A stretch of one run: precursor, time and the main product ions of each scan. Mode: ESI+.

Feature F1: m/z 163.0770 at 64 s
(78.9151 289) / (91.0388 380) / (105.0337 434) / (119.0913 276) / (125.9869 285) / (127.0445 267) / (129.0261 294) / (137.9333 253) / (142.9960 235) / (145.0835 230) / (146.0933 235) / (149.0975 244) / (161.0616 353) / (163.0761 999)

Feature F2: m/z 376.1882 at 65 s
(136.0741 385) / (140.0532 392) / (149.0639 516) / (189.1201 313) / (199.0618 460) / (213.1232 813) / (214.1241 503) / (215.1352 329) / (216.1004 309) / (219.0556 313) / (261.1221 999) / (284.1340 321) / (357.1781 380) / (376.1875 718)

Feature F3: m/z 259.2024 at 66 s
(128.0738 887) / (138.0686 391) / (143.1113 380) / (170.0625 368) / (173.0189 363) / (177.0986 642) / (178.0835 569) / (180.0937 938) / (205.1284 564) / (215.0565 614) / (230.0930 374) / (241.2057 413) / (243.0833 402) / (259.2020 999)

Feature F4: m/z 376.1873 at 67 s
(116.0720 206) / (140.0471 177) / (149.0616 230) / (155.0727 228) / (181.0513 226) / (199.0631 387) / (199.1232 186) / (205.0954 186) / (213.1237 360) / (233.1607 148) / (261.1282 374) / (306.8046 159) / (341.1763 199) / (376.1878 999)

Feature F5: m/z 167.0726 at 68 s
(84.9593 109) / (106.0377 105) / (109.0653 102) / (123.0482 128) / (124.0886 142) / (131.0877 112) / (134.0597 99) / (139.1218 107) / (149.0603 150) / (151.0748 207) / (156.0481 113) / (158.0759 124) / (158.1234 107) / (167.0727 999)

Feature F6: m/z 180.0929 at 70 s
(98.9884 441) / (108.9975 460) / (123.0479 357) / (124.0531 811) / (127.0400 480) / (135.0813 376) / (143.1116 539) / (144.1108 500) / (145.1146 396) / (159.0898 448) / (162.0822 460) / (163.0775 999) / (171.0875 902) / (171.1078 396)

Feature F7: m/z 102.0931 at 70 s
(88.0250 135) / (91.0286 102) / (97.0264 113) / (102.0926 999)

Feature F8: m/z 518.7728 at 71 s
(127.0851 567) / (155.0822 640) / (167.0720 468) / (181.0549 806) / (188.0710 999) / (205.1006 728) / (233.0880 390) / (283.1710 427) / (364.1624 385) / (367.2015 552) / (437.7430 645) / (491.7595 739) / (509.7704 385) / (510.2708 562)

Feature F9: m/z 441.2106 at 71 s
(127.0870 741) / (147.0768 979) / (155.0806 847) / (189.0739 522) / (195.1177 814) / (233.0822 609) / (237.0470 516) / (244.1307 999) / (245.1125 873) / (246.1403 655) / (248.0927 490) / (269.1354 490) / (283.1158 708) / (397.1841 576)

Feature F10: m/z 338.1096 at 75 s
(105.0327 455) / (121.0644 999) / (127.0306 431) / (146.0664 438) / (154.0650 680) / (171.0891 721) / (173.0944 426) / (181.0860 662) / (183.1004 952) / (188.0743 568) / (225.1124 816) / (256.1211 426) / (260.1484 408) / (338.1116 917)

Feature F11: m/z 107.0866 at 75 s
(82.0192 228) / (91.0549 139) / (105.0694 167) / (107.0873 999)

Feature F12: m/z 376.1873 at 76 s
(95.0587 257) / (127.0845 383) / (136.0783 758) / (149.0597 540) / (155.0780 579) / (157.0866 462) / (173.0919 266) / (181.0825 241) / (199.0629 999) / (213.1244 531) / (233.1274 422) / (261.1242 658) / (295.1108 250) / (376.1843 978)

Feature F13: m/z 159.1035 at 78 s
(81.0661 36) / (95.0866 63) / (97.0659 68) / (99.0841 52) / (100.0890 37) / (113.0586 66) / (113.0970 49) / (120.0606 37) / (123.0815 67) / (125.1002 57) / (139.0560 42) / (141.0927 999) / (143.1099 50) / (159.1023 166)

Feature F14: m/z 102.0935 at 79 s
(79.0209 168) / (84.9617 113) / (88.0267 98) / (91.0285 113) / (102.0928 999)

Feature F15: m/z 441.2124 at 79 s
(138.0569 747) / (147.0759 708) / (181.9828 815) / (184.0723 727) / (186.1304 611) / (193.0467 640) / (230.1110 640) / (233.0808 999) / (233.1272 640) / (244.1263 611) / (275.0733 659) / (281.1196 659) / (286.1526 844) / (290.1227 737)

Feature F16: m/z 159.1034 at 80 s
(81.0705 49) / (97.0664 207) / (99.0811 74) / (100.0552 50) / (100.0887 47) / (113.0949 85) / (123.0820 57) / (128.1063 49) / (140.1100 130) / (141.0925 999) / (141.1265 46) / (142.0971 184) / (143.1127 58) / (159.1028 261)

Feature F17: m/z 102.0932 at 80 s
(79.0192 156) / (83.0849 78) / (84.9580 66) / (88.0260 223) / (89.9431 37) / (97.0263 22) / (102.0930 999)

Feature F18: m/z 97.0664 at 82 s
(81.0696 297) / (84.8571 217) / (85.3523 572) / (97.0680 999)

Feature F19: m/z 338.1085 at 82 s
(99.0455 177) / (118.9239 198) / (143.0764 164) / (173.0934 203) / (174.0922 164) / (177.1374 175) / (180.0903 177) / (181.0838 699) / (183.0992 441) / (196.1075 180) / (223.0972 290) / (277.0975 206) / (319.1680 180) / (338.1087 999)

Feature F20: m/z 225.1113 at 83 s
(121.0645 328) / (133.8961 349) / (134.0981 359) / (137.1054 317) / (161.0990 328) / (165.0593 323) / (166.0873 281) / (174.0923 343) / (177.0608 328) / (179.0634 395) / (189.1172 338) / (207.0658 307) / (223.1029 323) / (225.1135 999)

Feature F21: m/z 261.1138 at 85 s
(95.0492 755) / (98.9785 743) / (109.1054 917) / (132.0831 755) / (132.1027 767) / (136.0719 778) / (148.0652 836) / (175.1250 790) / (200.1315 790) / (207.1387 906) / (214.1132 767) / (242.1731 894) / (243.0711 906) / (244.1346 999)

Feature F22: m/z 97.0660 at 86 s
(97.0655 999) / (97.1026 421)

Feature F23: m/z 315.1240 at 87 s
(97.0673 49) / (105.0344 123) / (106.0395 26) / (125.1001 27) / (141.0924 45) / (149.0614 999) / (150.0653 102) / (151.0678 26) / (157.0843 51) / (159.1017 92) / (181.0827 44) / (183.1040 28) / (195.0374 33) / (200.0973 27)

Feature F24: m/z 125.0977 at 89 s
(81.0734 293) / (92.0613 293) / (96.0810 248) / (97.0626 265) / (107.0934 288) / (108.0470 384) / (108.0821 209) / (125.0973 999)

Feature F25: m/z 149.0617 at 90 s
(81.0035 47) / (83.0505 50) / (103.0398 39) / (105.0146 37) / (105.0363 197) / (106.0315 34) / (107.0574 45) / (108.0407 32) / (113.0607 39) / (122.0970 14) / (129.0553 37) / (132.0739 30) / (138.0488 61) / (149.0616 999)

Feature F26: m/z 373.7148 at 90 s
(95.0879 266) / (127.0883 947) / (129.1038 477) / (149.0620 726) / (155.0809 999) / (155.1157 273) / (167.1189 228) / (174.1503 235) / (186.1264 263) / (213.1201 252) / (261.1284 560) / (296.6759 294) / (329.1032 311) / (373.7155 785)

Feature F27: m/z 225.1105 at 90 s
(98.9765 183) / (99.0457 165) / (123.0786 199) / (124.0464 189) / (126.0336 183) / (136.0764 167) / (149.0937 167) / (163.9247 199) / (169.1164 175) / (207.1061 189) / (208.0741 178) / (209.1767 205) / (214.2381 162) / (225.1087 999)

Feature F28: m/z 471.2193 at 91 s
(133.0622 999) / (133.0810 184) / (134.0656 281) / (181.0619 184) / (261.1114 294) / (311.1705 376) / (337.0517 189) / (337.1074 392) / (339.1673 210) / (340.1674 297) / (341.1735 197) / (364.1886 208) / (377.2045 192) / (471.2199 263)

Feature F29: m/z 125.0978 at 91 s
(80.0581 237) / (81.0688 274) / (83.0523 324) / (84.9593 534) / (85.0277 269) / (107.0863 588) / (125.0957 999)

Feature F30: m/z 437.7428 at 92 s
(100.0751 354) / (155.0841 486) / (223.1002 358) / (225.1101 324) / (227.1046 236) / (233.0815 280) / (239.0683 300) / (241.0833 358) / (244.1342 391) / (283.0862 277) / (283.1765 348) / (296.1399 246) / (429.7385 236) / (437.7468 999)

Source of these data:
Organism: Homo sapiens
Mass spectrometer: maXis
Preparation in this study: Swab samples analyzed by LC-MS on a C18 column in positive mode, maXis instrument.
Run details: method: C18 column, positive mode, maXis; material: swab, mouth
Data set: Surferbiome London
Keywords: surferbiome, american gut
